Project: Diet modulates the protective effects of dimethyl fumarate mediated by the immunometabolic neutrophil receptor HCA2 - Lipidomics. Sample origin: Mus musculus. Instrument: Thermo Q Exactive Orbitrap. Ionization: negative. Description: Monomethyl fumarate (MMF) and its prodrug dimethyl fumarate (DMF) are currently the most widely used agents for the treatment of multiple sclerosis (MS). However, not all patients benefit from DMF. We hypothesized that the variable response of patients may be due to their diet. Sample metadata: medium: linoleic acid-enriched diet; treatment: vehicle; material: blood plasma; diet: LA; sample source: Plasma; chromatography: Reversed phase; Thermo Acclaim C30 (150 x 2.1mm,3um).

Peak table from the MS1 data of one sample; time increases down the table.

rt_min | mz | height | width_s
0.14 | 483.799 | 8.1e4 | 6
0.14 | 469.783 | 7.7e4 | 6
0.52 | 483.798 | 4.2e4 | 7
1.21 | 510.881 | 5.4e5 | 8
1.21 | 1608.872 | 3.6e5 | 18
1.21 | 1533.748 | 3.0e5 | 8
1.21 | 1665.827 | 2.9e5 | 8
1.21 | 536.885 | 2.1e5 | 13
1.25 | 1475.795 | 5.7e5 | 13
1.25 | 1387.744 | 5.4e5 | 15
1.25 | 1431.770 | 5.2e5 | 15
1.25 | 1519.822 | 5.1e5 | 13
1.25 | 1563.848 | 4.8e5 | 13
1.25 | 518.824 | 4.0e5 | 10
1.25 | 1651.899 | 4.0e5 | 13
1.25 | 560.808 | 4.0e5 | 6
1.25 | 568.839 | 3.7e5 | 10
1.25 | 508.794 | 3.6e5 | 6
1.25 | 1255.664 | 3.5e5 | 14
1.25 | 526.855 | 3.4e5 | 10
1.25 | 686.755 | 3.3e5 | 6
1.25 | 586.812 | 2.9e5 | 6
1.25 | 644.772 | 2.8e5 | 6
1.25 | 1344.719 | 2.8e5 | 13
1.25 | 594.842 | 2.7e5 | 8
1.25 | 636.828 | 2.6e5 | 8
1.25 | 1566.849 | 2.5e5 | 11
1.25 | 1211.641 | 2.2e5 | 11
1.25 | 1301.691 | 2.1e5 | 11
1.28 | 1477.796 | 3.2e5 | 13
1.28 | 1389.744 | 3.0e5 | 11
1.28 | 359.119 | 2.3e5 | 10
1.28 | 486.920 | 1.8e5 | 9
1.28 | 496.949 | 1.0e5 | 10
1.32 | 395.096 | 4.0e5 | 12
1.32 | 343.010 | 3.2e5 | 12
1.32 | 256.109 | 1.6e5 | 17
1.36 | 484.982 | 1.8e5 | 11
1.36 | 315.095 | 1.3e5 | 15
1.40 | 373.002 | 6.1e5 | 8
1.40 | 281.139 | 2.9e5 | 11
1.40 | 414.987 | 2.8e5 | 8
1.40 | 388.977 | 1.0e5 | 18
1.45 | 351.021 | 5.2e5 | 11
1.45 | 366.985 | 3.8e5 | 11
1.45 | 496.274 | 2.9e5 | 11
1.45 | 361.202 | 2.8e5 | 11
1.45 | 269.076 | 2.0e5 | 11
1.45 | 291.066 | 1.7e5 | 13
1.45 | 343.212 | 1.5e5 | 11
1.45 | 352.996 | 1.4e5 | 15
1.49 | 449.275 | 4.8e5 | 10
1.49 | 273.073 | 3.3e5 | 16
1.49 | 643.105 | 1.3e5 | 22
1.54 | 439.246 | 7.5e5 | 11
1.54 | 283.155 | 4.5e5 | 18
1.54 | 347.003 | 4.3e5 | 28
1.54 | 331.122 | 2.2e5 | 9
1.54 | 391.249 | 1.8e5 | 9
1.54 | 348.998 | 1.6e5 | 22
1.54 | 403.270 | 1.4e5 | 14
1.54 | 334.126 | 8.0e4 | 16
1.54 | 327.217 | 8.0e4 | 13
1.54 | 298.009 | 6.0e4 | 13
1.57 | 498.289 | 6.2e5 | 13
1.57 | 331.191 | 5.2e5 | 9
1.57 | 393.265 | 4.4e5 | 16
1.57 | 665.087 | 2.1e5 | 23
1.57 | 709.053 | 1.8e5 | 10
1.57 | 345.999 | 1.8e5 | 37
1.57 | 627.138 | 1.6e5 | 13
1.57 | 475.267 | 1.5e5 | 10
1.57 | 681.058 | 1.5e5 | 12
1.57 | 556.325 | 1.4e5 | 10
1.57 | 580.326 | 1.2e5 | 7
1.57 | 680.050 | 1.2e5 | 29
1.57 | 520.303 | 8.0e4 | 15
1.61 | 315.041 | 6.8e5 | 51
1.61 | 453.286 | 5.0e5 | 10
1.61 | 497.167 | 2.5e5 | 15
1.61 | 498.930 | 2.4e5 | 13
1.61 | 419.078 | 1.9e5 | 10
1.61 | 649.120 | 1.5e5 | 22
1.61 | 747.007 | 1.5e5 | 19
1.61 | 315.136 | 1.3e5 | 10
1.61 | 401.254 | 1.2e5 | 10
1.61 | 671.102 | 1.2e5 | 22
1.61 | 427.169 | 1.1e5 | 10
1.61 | 693.084 | 9.8e4 | 16
1.63 | 405.264 | 8.7e5 | 12
1.63 | 267.160 | 7.7e5 | 15
1.63 | 451.270 | 3.0e5 | 10
1.63 | 365.023 | 3.0e5 | 9
1.63 | 309.040 | 2.2e5 | 10
1.63 | 367.020 | 1.7e5 | 9
1.63 | 423.275 | 1.5e5 | 13
1.63 | 687.071 | 1.5e5 | 26
1.63 | 703.040 | 1.2e5 | 29
1.63 | 582.341 | 1.1e5 | 11
1.63 | 658.068 | 1.0e5 | 41
1.63 | 725.024 | 1.0e5 | 24
1.63 | 740.994 | 6.9e4 | 18
1.66 | 300.005 | 5.7e5 | 39
1.66 | 309.170 | 1.6e5 | 10
1.66 | 438.213 | 1.2e5 | 10
1.66 | 522.320 | 1.1e5 | 10
1.71 | 341.999 | 5.6e5 | 45
1.71 | 395.243 | 4.7e5 | 10
1.71 | 431.220 | 2.1e5 | 10
1.71 | 433.217 | 5.8e4 | 9
1.74 | 293.176 | 3.4e5 | 16
1.74 | 306.174 | 2.6e5 | 10
1.74 | 257.176 | 1.7e5 | 14
1.74 | 491.337 | 1.6e5 | 12
1.74 | 263.165 | 1.1e5 | 14
1.74 | 346.055 | 8.8e4 | 26
1.74 | 604.326 | 7.1e4 | 13
1.74 | 368.985 | 4.9e4 | 12
1.76 | 420.218 | 4.1e5 | 12
1.76 | 391.285 | 1.6e5 | 17
1.76 | 267.114 | 1.6e5 | 15
1.76 | 311.222 | 1.6e5 | 32
1.76 | 351.217 | 6.2e4 | 9
1.76 | 498.960 | 5.1e4 | 12
1.76 | 675.037 | 4.4e4 | 11
1.79 | 349.238 | 1.5e5 | 9
1.79 | 348.233 | 1.4e5 | 12
1.79 | 923.538 | 5.9e4 | 6
1.79 | 790.284 | 5.2e4 | 9
1.79 | 539.304 | 4.7e4 | 9
1.79 | 329.197 | 4.5e4 | 11
1.81 | 313.238 | 3.0e5 | 22
1.81 | 528.294 | 2.7e5 | 11
1.81 | 396.215 | 2.5e5 | 11
1.81 | 552.255 | 1.3e5 | 11
1.81 | 590.162 | 9.7e4 | 11
1.81 | 281.175 | 8.5e4 | 13
1.81 | 474.239 | 8.4e4 | 8
1.81 | 752.334 | 8.4e4 | 6
1.81 | 319.191 | 7.8e4 | 11
1.81 | 634.152 | 6.6e4 | 9
1.81 | 329.039 | 6.1e4 | 18
1.81 | 454.221 | 5.7e4 | 11
1.81 | 445.296 | 5.4e4 | 9
1.81 | 387.275 | 5.2e4 | 11
1.81 | 451.354 | 4.3e4 | 8
1.83 | 478.198 | 6.4e4 | 11
1.83 | 256.015 | 5.3e4 | 25
1.83 | 392.289 | 4.3e4 | 14
1.87 | 355.212 | 6.8e4 | 13
1.87 | 584.357 | 5.9e4 | 7
1.89 | 283.191 | 1.1e5 | 15
1.89 | 343.062 | 7.9e4 | 11
1.89 | 655.443 | 6.9e4 | 23
1.89 | 685.288 | 5.9e4 | 16
1.89 | 718.002 | 5.0e4 | 17
1.89 | 1047.036 | 4.0e4 | 19
1.92 | 375.254 | 4.1e5 | 12
1.92 | 510.283 | 1.3e5 | 13
1.92 | 449.327 | 1.1e5 | 22
1.94 | 403.065 | 8.4e4 | 12
1.94 | 305.031 | 3.9e4 | 8
1.97 | 265.148 | 7.3e5 | 10
1.97 | 277.181 | 1.5e5 | 10
1.97 | 295.191 | 5.4e4 | 18
2.00 | 297.153 | 2.7e5 | 11
2.00 | 617.273 | 4.8e4 | 11
2.00 | 329.249 | 4.2e4 | 13
2.03 | 445.257 | 1.1e5 | 10
2.03 | 309.207 | 7.2e4 | 22
2.03 | 489.284 | 5.9e4 | 10
2.03 | 766.236 | 4.7e4 | 9
2.03 | 744.255 | 4.4e4 | 9
2.03 | 307.191 | 4.1e4 | 21
2.03 | 513.245 | 3.9e4 | 9
2.06 | 485.069 | 2.2e5 | 12
2.06 | 331.264 | 7.0e4 | 10
2.09 | 543.258 | 9.0e4 | 11
2.11 | 357.228 | 8.3e4 | 13
2.13 | 285.207 | 1.6e5 | 16
2.15 | 610.315 | 1.6e5 | 12
2.15 | 550.294 | 1.1e5 | 12
2.15 | 334.206 | 1.0e5 | 9
2.15 | 389.270 | 7.1e4 | 14
2.15 | 560.300 | 4.3e4 | 10
2.18 | 586.315 | 8.4e5 | 12
2.18 | 526.294 | 4.7e5 | 12
2.18 | 309.174 | 3.0e5 | 10
2.18 | 593.274 | 9.6e4 | 12
2.21 | 315.254 | 2.9e5 | 11
2.21 | 569.273 | 1.6e5 | 11
2.21 | 710.979 | 9.6e4 | 39
2.21 | 419.280 | 9.1e4 | 14
2.21 | 371.244 | 5.6e4 | 11
2.26 | 643.289 | 3.1e5 | 13
2.26 | 501.301 | 1.3e5 | 11
2.26 | 688.998 | 7.9e4 | 39
2.26 | 498.262 | 5.2e4 | 10
2.29 | 311.168 | 7.7e5 | 14
2.29 | 580.286 | 7.6e5 | 12
2.29 | 1029.617 | 2.9e5 | 9
2.29 | 648.274 | 2.3e5 | 9
2.29 | 557.329 | 2.0e5 | 20
2.29 | 536.299 | 1.5e5 | 17
2.29 | 606.341 | 1.3e5 | 11
2.29 | 624.313 | 1.3e5 | 9
2.29 | 1048.593 | 1.2e5 | 9
2.29 | 879.283 | 1.1e5 | 9
2.29 | 596.260 | 9.3e4 | 7
2.29 | 716.262 | 8.7e4 | 7
2.29 | 476.278 | 5.2e4 | 8
2.32 | 311.222 | 4.4e5 | 12
2.32 | 1086.589 | 3.0e5 | 9
2.32 | 687.276 | 2.4e5 | 9
2.32 | 811.297 | 2.1e5 | 12
2.32 | 502.272 | 1.6e5 | 9
2.32 | 277.217 | 1.2e5 | 9
2.32 | 630.302 | 1.1e5 | 11
2.32 | 834.286 | 9.5e4 | 11
2.36 | 1005.616 | 7.4e5 | 12
2.36 | 1079.631 | 4.6e5 | 10
2.36 | 1073.602 | 2.2e5 | 7
2.36 | 424.247 | 2.0e5 | 12
2.41 | 606.302 | 5.7e5 | 13
2.41 | 1055.632 | 4.2e5 | 13
2.41 | 1099.619 | 3.2e5 | 11
2.41 | 674.290 | 2.4e5 | 8
2.45 | 656.356 | 7.7e5 | 10
2.45 | 582.340 | 7.2e5 | 16
2.50 | 450.262 | 9.5e5 | 16
2.50 | 327.232 | 8.8e5 | 10
2.50 | 556.325 | 8.2e5 | 25
2.53 | 656.317 | 8.9e5 | 16
2.53 | 1199.648 | 8.2e5 | 8
2.53 | 1600.976 | 7.4e5 | 11
2.59 | 602.345 | 1.0e6 | 13
2.62 | 564.367 | 9.2e5 | 11
2.62 | 325.184 | 8.4e5 | 18
2.62 | 1097.679 | 8.2e5 | 10
2.62 | 554.301 | 5.3e5 | 14
2.62 | 293.176 | 2.7e5 | 48
2.68 | 1045.645 | 7.3e5 | 9
2.68 | 466.293 | 5.9e5 | 15
2.68 | 505.258 | 3.3e5 | 20
2.72 | 644.011 | 8.5e5 | 9
2.72 | 1219.635 | 6.5e5 | 9
2.72 | 863.326 | 4.7e5 | 20
2.72 | 1383.661 | 4.7e5 | 20
2.75 | 576.330 | 4.1e5 | 14
2.78 | 700.305 | 4.1e5 | 9
2.78 | 1071.661 | 2.7e5 | 9
2.82 | 492.309 | 7.9e5 | 12
2.86 | 362.237 | 1.3e5 | 10
2.90 | 634.372 | 8.1e5 | 20
2.90 | 658.334 | 6.6e5 | 13
2.90 | 1177.665 | 6.0e5 | 13
2.90 | 1631.021 | 4.6e5 | 11
2.90 | 329.046 | 4.1e5 | 11
2.90 | 1221.649 | 3.5e5 | 13
2.90 | 682.333 | 2.7e5 | 11
2.90 | 604.362 | 2.6e5 | 15
2.90 | 580.317 | 2.1e5 | 11
2.95 | 1153.662 | 8.3e5 | 24
2.95 | 329.248 | 7.7e5 | 11
2.95 | 401.086 | 6.9e5 | 12
2.95 | 339.199 | 6.7e5 | 15
2.95 | 1655.021 | 4.8e5 | 11
3.11 | 1171.636 | 8.5e5 | 16
3.11 | 516.332 | 8.2e5 | 15
3.17 | 1624.995 | 1.0e6 | 13
3.17 | 509.287 | 9.7e5 | 17
3.17 | 2574.669 | 5.8e5 | 11
3.21 | 1105.703 | 5.0e5 | 22
3.26 | 512.362 | 8.0e5 | 10
3.26 | 556.317 | 7.1e5 | 16
3.26 | 560.298 | 6.3e5 | 26
3.26 | 293.175 | 3.0e5 | 13
3.30 | 1131.720 | 9.1e5 | 11
3.30 | 1101.707 | 6.0e5 | 13
3.35 | 484.330 | 4.7e5 | 11
3.38 | 1223.666 | 9.9e5 | 13
3.38 | 378.241 | 2.5e5 | 25
3.43 | 702.321 | 5.1e5 | 13
3.43 | 1926.171 | 4.6e5 | 16
3.43 | 2015.223 | 3.7e5 | 13
3.43 | 546.280 | 2.4e5 | 11
3.43 | 770.307 | 1.8e5 | 12
3.48 | 653.406 | 6.1e5 | 11
3.48 | 1882.146 | 4.5e5 | 14
3.48 | 524.335 | 3.9e5 | 11
3.48 | 307.264 | 3.8e5 | 14
3.48 | 1970.198 | 3.7e5 | 13
3.48 | 464.314 | 3.6e5 | 11
3.48 | 636.388 | 1.6e5 | 11
3.48 | 1885.160 | 1.3e5 | 11
3.48 | 1973.209 | 1.3e5 | 11
3.48 | 838.296 | 1.1e5 | 8
3.53 | 1794.095 | 5.4e5 | 17
3.53 | 1838.121 | 5.3e5 | 17
3.53 | 660.349 | 3.4e5 | 11
3.53 | 745.454 | 3.3e5 | 11
3.53 | 691.398 | 1.9e5 | 8
3.53 | 728.336 | 1.5e5 | 11
3.53 | 1135.512 | 1.2e5 | 14
3.53 | 796.323 | 9.8e4 | 8
3.53 | 642.378 | 7.7e4 | 11
3.57 | 1750.070 | 5.2e5 | 16
3.57 | 1706.045 | 4.5e5 | 16
3.57 | 1161.527 | 9.0e4 | 11
3.57 | 550.351 | 6.1e4 | 11
3.57 | 377.246 | 5.2e4 | 11
3.57 | 677.165 | 4.4e4 | 19
3.62 | 1662.019 | 3.8e5 | 20
3.62 | 1617.991 | 3.3e5 | 17
3.62 | 1573.965 | 2.4e5 | 14
3.62 | 463.291 | 1.4e5 | 20
3.62 | 594.339 | 1.1e5 | 11
3.62 | 690.322 | 8.3e4 | 17
3.62 | 598.373 | 5.4e4 | 17
3.62 | 744.122 | 5.3e4 | 11
3.62 | 662.326 | 5.1e4 | 11
3.62 | 740.109 | 4.7e4 | 14
3.62 | 562.315 | 4.5e4 | 11
3.62 | 570.377 | 4.3e4 | 11
3.62 | 670.150 | 4.1e4 | 14
3.66 | 436.283 | 8.5e5 | 14
3.66 | 674.184 | 3.0e5 | 21
3.66 | 674.220 | 2.9e5 | 24
3.66 | 658.173 | 2.4e5 | 21
3.66 | 1529.940 | 2.0e5 | 17
3.66 | 494.289 | 2.0e5 | 11
3.66 | 1289.389 | 1.8e5 | 14
3.66 | 1227.336 | 1.7e5 | 17
3.66 | 344.998 | 1.5e5 | 33
3.66 | 622.334 | 1.5e5 | 20
3.66 | 1245.325 | 1.1e5 | 18
3.66 | 585.159 | 9.6e4 | 24
3.66 | 981.147 | 8.5e4 | 17
3.66 | 1123.510 | 8.0e4 | 11
3.66 | 650.139 | 7.9e4 | 17
3.66 | 959.166 | 7.9e4 | 14
3.66 | 692.132 | 7.7e4 | 17
3.66 | 1275.336 | 5.6e4 | 14
3.66 | 615.169 | 5.4e4 | 14
3.66 | 513.307 | 5.2e4 | 17
3.66 | 758.309 | 4.8e4 | 17
3.66 | 1203.498 | 4.2e4 | 11
3.71 | 682.150 | 5.5e5 | 19
3.71 | 438.299 | 2.1e5 | 11
3.71 | 269.248 | 2.0e5 | 14
3.71 | 568.177 | 1.9e5 | 21
3.71 | 1485.914 | 1.4e5 | 14
3.71 | 540.162 | 1.2e5 | 19
3.71 | 624.144 | 1.1e5 | 19
3.71 | 672.121 | 1.1e5 | 17
3.71 | 818.124 | 9.9e4 | 16
3.71 | 636.144 | 8.8e4 | 14
3.71 | 632.173 | 8.2e4 | 19
3.71 | 526.182 | 7.8e4 | 18
3.71 | 541.167 | 7.8e4 | 19
3.71 | 732.133 | 7.4e4 | 17
3.71 | 1441.889 | 7.2e4 | 17
3.71 | 637.149 | 7.2e4 | 14
3.71 | 704.194 | 6.5e4 | 18
3.71 | 453.263 | 6.5e4 | 14
3.71 | 726.178 | 5.3e4 | 11
3.71 | 630.157 | 4.9e4 | 16
3.71 | 540.366 | 4.9e4 | 11
3.71 | 764.154 | 4.1e4 | 14
3.71 | 1397.863 | 4.0e4 | 11
3.76 | 580.362 | 8.1e5 | 16
3.76 | 520.341 | 5.3e5 | 13
3.76 | 667.308 | 4.3e5 | 11
3.76 | 462.299 | 4.0e5 | 13
3.76 | 750.137 | 3.9e5 | 16
3.76 | 271.228 | 2.0e5 | 11
3.76 | 735.296 | 1.8e5 | 14
3.76 | 1214.490 | 1.4e5 | 9
3.76 | 507.316 | 1.4e5 | 14
3.76 | 466.295 | 1.2e5 | 16
3.76 | 676.162 | 9.8e4 | 27
3.76 | 586.167 | 9.6e4 | 21
3.76 | 479.278 | 7.2e4 | 13
3.76 | 886.112 | 7.0e4 | 14
3.76 | 648.350 | 6.5e4 | 22
3.76 | 680.155 | 5.7e4 | 11
3.76 | 884.133 | 5.3e4 | 14
3.81 | 557.108 | 5.0e5 | 10
3.81 | 485.069 | 4.9e5 | 10
3.81 | 524.299 | 8.3e4 | 13
3.81 | 492.310 | 7.1e4 | 16
3.81 | 603.114 | 6.5e4 | 10
3.81 | 378.153 | 4.5e4 | 24
3.84 | 618.377 | 8.3e5 | 12
3.84 | 558.356 | 7.5e5 | 10
3.84 | 1137.526 | 5.7e5 | 24
3.84 | 533.333 | 4.5e5 | 10
3.84 | 295.264 | 3.1e5 | 10
3.84 | 489.307 | 2.8e5 | 16
3.84 | 1122.685 | 2.8e5 | 10
